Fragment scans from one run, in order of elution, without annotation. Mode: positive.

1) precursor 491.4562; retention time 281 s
mz,intensity
56.0603,1
83.0866,1
100.1131,10
101.1138,5
123.1182,4
352.3158,2
352.3339,1
390.3641,1
390.3787,1
418.3697,13
431.3104,1
489.9006,1
491.4554,100

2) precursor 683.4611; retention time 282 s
mz,intensity
59.0610,2
335.1863,3
538.2410,6
545.2498,10
563.2697,13
623.1795,14
623.2615,17
623.3044,75
623.3278,18
624.4194,12
624.4531,14
683.4689,100

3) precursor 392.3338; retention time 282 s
mz,intensity
57.0729,2
71.0875,4
113.1323,2
121.0283,2
149.0233,100
150.0260,48
167.0334,12
168.0369,6
261.1496,2
271.9402,5
279.1606,5
280.1609,8

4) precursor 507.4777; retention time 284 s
mz,intensity
81.0715,1
82.0709,1
88.1145,19
89.1172,6
123.1136,2
124.1195,1
322.1171,1
433.3772,4
433.3908,1
434.3887,12
507.4776,100

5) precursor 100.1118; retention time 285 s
mz,intensity
53.0450,3
55.0570,100
83.0870,83
100.1139,98

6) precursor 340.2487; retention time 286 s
mz,intensity
57.0736,13
73.0305,12
89.0606,2
102.1250,6
103.0374,7
211.0950,100
219.0863,9
340.2494,93

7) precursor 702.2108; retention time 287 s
mz,intensity
223.0600,32
266.9967,24
281.0525,100
297.0801,29
341.0180,63
355.0710,84
371.1050,84
445.1069,13
445.1308,36

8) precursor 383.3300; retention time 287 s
mz,intensity
88.1135,4
130.9324,2
130.9366,3
159.0322,2
172.9796,2
262.9317,2
271.1517,2
296.1588,3
322.9955,9
323.2273,4
324.1847,2
339.0071,3
341.2379,3
383.3291,100

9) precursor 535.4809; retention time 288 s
mz,intensity
59.0623,1
95.0848,1
123.1133,2
251.0469,1
434.3907,11
462.3930,2
475.3017,10
518.2104,5
518.2449,5
535.4841,100

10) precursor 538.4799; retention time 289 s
mz,intensity
88.1075,4
88.1172,19
102.1261,8
538.4818,100

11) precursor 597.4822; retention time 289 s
mz,intensity
430.3574,11
430.3700,2
481.3613,13
503.4530,100
597.4761,16

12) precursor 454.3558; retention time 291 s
mz,intensity
88.1131,8
235.9912,3
236.0064,3
237.0064,13
263.0147,2
413.2654,100
437.4292,15
437.4501,9
454.3492,9

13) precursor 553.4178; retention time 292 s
mz,intensity
59.0616,97
59.0676,14
321.1120,48
493.2442,100

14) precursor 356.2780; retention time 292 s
mz,intensity
73.0337,8
89.0608,2
100.1110,5
121.0676,25
133.0878,5
139.0807,11
165.0883,3
227.1287,100
283.1756,33
311.1690,32
339.2348,33
356.2826,76

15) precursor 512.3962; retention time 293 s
mz,intensity
125.0627,5
133.0902,4
159.1188,1
177.1107,1
327.1999,9
375.3276,10
407.3399,9
407.3603,23
417.3353,16
435.3482,25
449.3539,14
495.3673,35
512.3982,100

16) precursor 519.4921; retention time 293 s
mz,intensity
88.1143,4
100.1128,12
101.1154,19
123.1182,18
129.0539,7
129.1039,10
380.3464,8
413.2437,13
413.2712,33
446.3851,100
501.3587,29
501.3966,5

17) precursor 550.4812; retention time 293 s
mz,intensity
88.1136,33
490.2487,42
490.2758,3
533.3652,17
550.4832,100

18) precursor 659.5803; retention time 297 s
mz,intensity
102.1285,13
251.1233,1
539.2884,4
599.3990,4
659.5847,100

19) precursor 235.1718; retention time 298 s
mz,intensity
57.0760,5
86.0979,25
151.0614,10
235.1707,100

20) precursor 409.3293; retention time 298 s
mz,intensity
71.0875,15
113.1340,5
121.1047,5
149.0238,100
150.0254,37
165.1128,6
167.0336,6
168.0310,6
168.0457,11
226.9857,7
262.1490,14
265.1754,11
392.2863,97
392.3038,46

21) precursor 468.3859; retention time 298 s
mz,intensity
88.1074,2
88.1157,4
107.0733,4
133.0874,13
177.1024,15
283.1752,37
331.3248,13
347.9801,4
451.3489,7
451.3683,3
468.3853,100

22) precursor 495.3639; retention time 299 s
mz,intensity
125.0615,3
153.0550,7
301.1328,4
365.8508,3
413.2648,100
419.3506,19
419.3665,11
435.3365,2
435.3586,4

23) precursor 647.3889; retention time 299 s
mz,intensity
257.0947,6
585.3142,6
647.3899,100

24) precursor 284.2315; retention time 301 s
mz,intensity
73.0309,10
88.1131,8
89.0609,8
114.9622,2
133.0839,20
177.1095,4
239.1474,100
249.1309,3
249.1554,2
267.1457,64
267.1678,2

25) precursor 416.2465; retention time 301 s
mz,intensity
73.0459,4
88.1143,100
133.0798,4
151.0754,32
152.0794,13
177.0897,7
191.1053,14
192.1096,12
205.1198,21
371.2097,7
371.2179,12
371.9470,7
399.2283,54
399.3426,13

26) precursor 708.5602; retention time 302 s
mz,intensity
88.1135,2
227.1980,30
317.2044,7
318.2053,2
413.2713,5
414.2775,1
439.2555,2
444.3806,2
503.4866,2
517.4748,31
523.4524,2
561.3571,3
593.5111,9
708.5615,100

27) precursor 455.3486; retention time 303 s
mz,intensity
88.1136,2
414.2630,13
455.3482,100

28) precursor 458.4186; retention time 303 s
mz,intensity
174.1472,6
325.3058,27
398.3012,12
423.3841,8
458.4168,100

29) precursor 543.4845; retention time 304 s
mz,intensity
123.1192,5
125.1294,2
153.0667,2
196.9653,1
225.0101,2
226.0058,2
236.0228,3
470.4007,5
496.2978,5
508.3285,15
508.3530,7
525.3623,6
526.3423,4
543.4849,100

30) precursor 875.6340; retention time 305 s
mz,intensity
413.2656,100
771.4506,8
815.4631,5
817.4801,6
875.6309,54

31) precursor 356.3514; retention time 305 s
mz,intensity
57.0727,4
73.0314,8
89.0615,9
100.1131,5
121.0645,11
133.0860,11
165.0915,14
177.1132,5
227.1287,90
283.1753,36
283.2614,35
311.1703,18
339.2556,12
356.3518,100

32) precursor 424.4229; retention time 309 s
mz,intensity
59.0619,13
88.1137,39
133.0839,26
164.0782,13
177.1118,21
239.1497,100
252.1622,16
259.9768,21
323.1911,11
325.2853,11
341.1603,11
389.2659,20
407.3407,75
424.4269,60

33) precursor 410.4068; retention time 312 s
mz,intensity
59.0631,11
88.1140,15
149.0233,62
150.0258,44
151.0254,33
167.0295,7
169.0348,6
262.9778,8
309.1472,11
350.0556,7
350.2022,9
351.1973,14
393.2880,100
393.3166,10

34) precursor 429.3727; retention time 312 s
mz,intensity
88.1106,22
121.0671,18
122.0688,12
165.0899,100
205.1249,18
271.1479,18
271.1637,12
272.1495,18
272.1604,47
300.1531,15
325.0027,13
327.0809,13
384.2671,18
384.2856,12

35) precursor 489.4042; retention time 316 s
mz,intensity
58.0697,2
59.0623,2
99.0904,20
121.0665,3
169.0974,15
204.9805,33
317.0936,16
317.1099,56
359.2035,11
360.2070,39
416.3618,24
472.3307,95
489.4085,100

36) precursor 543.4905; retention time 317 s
mz,intensity
123.1097,1
153.0636,1
153.0951,2
225.0006,4
226.0018,2
235.0357,1
236.0262,2
254.0327,1
470.4026,18
496.3032,2
508.3093,2
508.3340,6
511.3847,2
543.4879,100

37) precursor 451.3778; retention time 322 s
mz,intensity
59.0617,96
88.1146,30
102.1281,29
151.0772,59
222.0878,43
307.2130,17
330.9869,17
352.3446,36
352.3579,18
392.2767,38
393.2670,38
415.3545,20
433.2980,20
434.3342,100

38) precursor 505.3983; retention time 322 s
mz,intensity
58.0707,3
59.0628,43
123.1170,14
277.1361,6
385.3553,29
470.3707,66
505.3932,53
505.4051,100

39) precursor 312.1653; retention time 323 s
mz,intensity
73.0306,3
73.0357,9
121.0672,7
133.0873,33
183.1021,43
239.1410,23
239.1533,16
267.1519,22
295.1762,12
312.1640,100

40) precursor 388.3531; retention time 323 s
mz,intensity
111.0485,2
129.0540,9
133.0887,9
193.0626,4
267.2693,17
284.2941,31
327.0771,2
344.3161,20
371.2057,8
371.2283,25
371.2751,4
371.2991,4
371.3154,29
388.3519,100

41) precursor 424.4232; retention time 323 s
mz,intensity
59.0622,6
88.1162,14
102.1289,8
133.0837,59
166.0925,15
239.1488,100
407.3390,38

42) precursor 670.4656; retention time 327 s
mz,intensity
85.1005,3
105.0658,4
119.0880,13
413.3244,21
515.3752,16
533.3380,4
533.3781,36
653.4335,100
653.4866,10
670.4643,77

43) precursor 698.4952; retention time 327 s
mz,intensity
119.0838,7
594.1722,18
638.1361,21
638.1710,100
653.4415,14
698.4934,8

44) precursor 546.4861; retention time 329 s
mz,intensity
55.0594,5
83.0869,9
100.1127,100
102.1282,4
123.1192,17
407.3765,9
473.4185,39
473.4347,7
529.3533,10

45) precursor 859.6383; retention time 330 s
mz,intensity
413.2657,100
469.3351,10
469.3683,13
519.4952,2
799.4290,5
859.6316,39

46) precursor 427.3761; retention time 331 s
mz,intensity
57.0744,16
88.1109,19
88.1196,6
121.1020,15
165.0902,63
185.1150,100
185.1289,16
209.1221,20
262.9629,95
295.1459,18
297.2393,91
315.1761,6

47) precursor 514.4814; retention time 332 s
mz,intensity
57.0726,3
59.0646,2
88.1131,32
88.1232,4
100.1123,2
115.0456,4
199.0895,1
212.2292,5
301.1454,6
328.2042,5
413.2569,18
441.3522,4
514.4841,100

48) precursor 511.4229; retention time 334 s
mz,intensity
88.1152,4
429.2358,58
438.3358,100
451.3663,9

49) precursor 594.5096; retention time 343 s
mz,intensity
88.1108,5
429.3861,6
469.3642,100

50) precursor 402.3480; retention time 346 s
mz,intensity
59.0618,1
88.1177,4
136.0502,6
137.0596,10
138.0686,8
163.0767,2
177.0902,13
272.1601,3
273.1588,2
342.1184,5
385.2643,8
385.2879,6
385.3544,6
402.3508,100

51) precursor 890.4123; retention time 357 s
mz,intensity
676.2495,2
755.3112,3
872.3823,12
873.3791,100
890.4069,9

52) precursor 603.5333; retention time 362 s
mz,intensity
135.1140,1
361.2705,7
568.4374,1
603.5318,100

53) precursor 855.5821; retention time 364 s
mz,intensity
391.2809,19
465.3564,10
543.4860,6
627.5184,87
627.5400,25
672.4994,35
739.5580,19
795.5341,13
796.5282,45
855.5899,100

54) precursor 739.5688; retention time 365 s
mz,intensity
59.0634,2
556.5035,15
680.4977,24
739.5611,100

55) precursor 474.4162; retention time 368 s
mz,intensity
59.0639,9
151.0725,3
413.2715,6
414.2624,12
416.3642,100
429.3100,4
474.4153,86

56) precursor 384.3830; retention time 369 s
mz,intensity
57.0727,11
73.0300,16
88.1156,2
100.1136,5
113.1373,5
121.0652,11
133.0882,5
165.0912,15
209.1184,7
227.1283,42
255.1250,78
311.2943,33
367.2441,5
384.3824,100

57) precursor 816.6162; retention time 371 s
mz,intensity
184.0730,17
458.2294,3
459.2311,5
518.3080,3
631.5546,19
667.4573,3
697.4555,5
697.4793,2
717.5817,2
756.5193,3
757.4799,3
758.5664,100
816.6182,15

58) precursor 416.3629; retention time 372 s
mz,intensity
73.0332,1
88.1118,4
150.0659,7
151.0727,3
151.0806,10
152.0823,6
178.0940,3
191.1052,9
371.2346,7
377.2499,1
381.3290,4
386.2591,1
399.2458,4
416.3656,100

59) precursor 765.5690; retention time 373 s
mz,intensity
184.0728,2
579.5305,15
580.5361,100
624.5037,4

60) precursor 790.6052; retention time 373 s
mz,intensity
184.0736,13
605.5481,100
732.5496,20

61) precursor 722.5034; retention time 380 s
mz,intensity
121.1064,7
184.0706,21
185.0765,14
185.1291,4
266.2817,6
279.2677,5
284.2973,4
359.2581,100
364.2637,68
482.2686,13
531.4830,5
581.4960,37
607.5606,5
617.1707,18

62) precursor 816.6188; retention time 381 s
mz,intensity
184.0727,14
631.5612,6
758.5652,100
816.6147,28

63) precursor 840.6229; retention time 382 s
mz,intensity
184.0716,13
655.5615,66
780.5298,2
782.5623,100

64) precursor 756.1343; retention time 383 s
mz,intensity
184.0769,100
184.0825,30

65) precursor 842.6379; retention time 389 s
mz,intensity
184.0725,11
657.5742,5
784.5764,100
842.6290,39

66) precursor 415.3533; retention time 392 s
mz,intensity
88.1112,10
89.1174,4
119.0878,4
151.0739,23
151.0829,4
177.0854,5
177.0948,8
191.1054,8
205.1225,11
225.1234,4
355.1035,8
370.1812,7
385.2749,10
415.3574,100

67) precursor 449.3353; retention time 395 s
mz,intensity
59.0632,51
350.3364,2
449.3366,100

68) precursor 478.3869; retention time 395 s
mz,intensity
88.1139,86
476.8777,3
478.3867,100

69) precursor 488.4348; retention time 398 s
mz,intensity
133.0890,12
165.0860,9
209.1159,10
359.2100,79
430.3646,63
471.3312,100
471.3462,54

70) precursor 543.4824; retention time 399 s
mz,intensity
225.0127,54
470.3979,100
470.4274,16
508.3408,57
508.4318,8

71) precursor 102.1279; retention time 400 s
mz,intensity
57.0726,1
58.0668,1
59.9005,1
60.0476,24
60.0842,25
74.0994,1
102.1300,100

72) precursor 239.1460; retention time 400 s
mz,intensity
84.0791,4
84.0875,19
105.0338,30
110.0272,22
127.0512,5
127.0862,14
154.0941,5
163.0771,40
195.1277,12
197.0931,63
211.1597,24
239.1421,100

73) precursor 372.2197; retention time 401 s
mz,intensity
59.0599,4
88.1124,2
89.0603,4
129.0540,3
133.0887,31
327.2065,46
355.1081,71
355.1969,86
372.2201,100

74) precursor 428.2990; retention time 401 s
mz,intensity
88.1150,21
89.0596,6
100.1105,4
102.1296,17
165.0916,21
271.1527,38
299.1484,9
383.2870,14
411.2957,6
428.2994,100

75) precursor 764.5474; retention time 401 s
mz,intensity
146.9817,1
279.2690,1
559.5074,2
579.5341,26
581.4941,2
705.4814,23
764.5527,100

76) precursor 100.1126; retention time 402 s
mz,intensity
53.0416,5
54.8912,2
55.0572,88
55.0790,3
58.0672,9
83.0877,78
100.1142,100

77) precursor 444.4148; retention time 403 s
mz,intensity
121.0629,22
133.0880,25
165.0928,10
177.1079,11
185.1217,29
191.1828,11
297.2435,24
315.1767,52
315.1980,14
409.4039,16
427.2989,100
427.3435,29
427.3798,42
444.4187,28

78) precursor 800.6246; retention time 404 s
mz,intensity
184.0731,14
392.2841,2
740.4700,7
741.4747,4
742.5717,100
800.6160,26

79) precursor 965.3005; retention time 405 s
mz,intensity
59.0625,5
573.5410,13
573.5599,7
574.5302,37
575.5340,5
575.5559,8
965.2866,100

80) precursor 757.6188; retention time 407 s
mz,intensity
146.9811,1
184.0728,29
552.5045,2
574.4871,4
616.5380,1
698.4814,6
739.6230,1
757.6157,100

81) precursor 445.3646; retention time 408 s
mz,intensity
139.0775,7
151.0746,5
165.0885,6
289.2852,26
307.3001,15
315.1779,10
316.1860,19
428.2978,27
428.3129,15
428.3793,6
445.3619,100

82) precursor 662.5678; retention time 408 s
mz,intensity
100.1119,10
662.5660,100

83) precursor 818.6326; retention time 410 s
mz,intensity
184.0724,15
633.5779,5
760.5834,100

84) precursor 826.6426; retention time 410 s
mz,intensity
184.0726,13
764.4976,2
766.5035,12
766.5907,4
766.6248,2
768.5895,100
768.6417,3
826.6373,29

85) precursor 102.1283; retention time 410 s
mz,intensity
58.0672,1
60.0473,29
60.0844,29
102.1300,100

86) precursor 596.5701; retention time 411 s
mz,intensity
59.0640,17
88.1161,1
299.2190,7
299.2300,7
407.3105,21
491.4066,3
519.4527,13
561.4642,7
579.3565,7
596.5721,100

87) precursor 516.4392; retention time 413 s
mz,intensity
88.0754,14
121.0628,5
137.0929,3
165.0889,62
195.0950,4
205.1190,4
209.1144,4
277.2198,8
359.2023,16
429.3808,17
471.3288,2
516.4371,100

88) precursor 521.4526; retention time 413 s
mz,intensity
420.2252,2
431.3826,6
521.4559,100

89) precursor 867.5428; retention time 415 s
mz,intensity
184.0762,3
343.1939,1
599.5012,9
627.5386,1
723.4839,7
723.5043,3
764.4521,6
764.4737,4
768.5368,3
782.5662,60
807.4540,2
807.4971,22
809.5855,6
867.5389,100

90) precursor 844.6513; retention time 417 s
mz,intensity
184.0725,11
659.5922,7
786.5967,100
844.6537,32

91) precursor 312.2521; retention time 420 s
mz,intensity
57.0691,4
73.0319,27
89.0675,19
133.0830,12
183.1046,73
221.1158,4
239.1491,100
267.1395,37
295.1353,9
295.1571,17
312.2539,75

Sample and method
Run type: pooled QC
Method: QTOF positive mode
Title: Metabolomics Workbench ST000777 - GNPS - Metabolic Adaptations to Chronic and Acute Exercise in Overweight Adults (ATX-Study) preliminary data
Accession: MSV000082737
